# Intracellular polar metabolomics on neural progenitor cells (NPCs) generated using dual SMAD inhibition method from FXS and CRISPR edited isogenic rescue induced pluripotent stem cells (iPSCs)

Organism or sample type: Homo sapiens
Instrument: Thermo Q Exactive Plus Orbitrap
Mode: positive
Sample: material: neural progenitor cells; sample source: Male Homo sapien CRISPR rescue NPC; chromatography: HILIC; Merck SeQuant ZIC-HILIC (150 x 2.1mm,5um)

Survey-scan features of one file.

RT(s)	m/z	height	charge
380	163.112	7.2e4	-
380	116.144	6.8e4	-
380	149.082	6.0e4	-
382	190.120	1.4e5	-
382	163.098	1.1e5	-
382	119.086	8.6e4	-
382	296.045	7.6e4	-
382	190.144	5.8e4	-
383	244.079	4.5e5	-
383	118.082	2.5e5	-
383	183.076	9.5e4	-
383	196.108	8.3e4	-
385	170.092	2.5e5	-
385	143.118	2.2e5	-
385	162.050	1.8e5	-
385	154.050	8.8e4	-
386	208.133	1.1e5	-
386	219.134	8.7e4	-
386	228.134	8.7e4	-
386	220.108	7.5e4	-
386	255.134	7.3e4	-
388	144.113	3.7e5	-
388	222.108	2.1e5	-
388	960.139	2.0e5	-
388	198.124	2.0e5	-
388	118.092	1.2e5	-
388	268.123	1.0e5	-
388	288.203	9.7e4	-
388	204.028	9.4e4	-
388	82.066	6.7e4	-
389	154.134	6.4e5	-
389	188.054	3.1e5	-
389	118.091	2.5e5	-
389	76.076	1.8e5	-
389	140.082	1.8e5	-
389	221.074	1.1e5	-
389	112.095	9.3e4	-
389	212.105	9.1e4	-
389	160.108	8.1e4	-
389	211.144	7.8e4	-
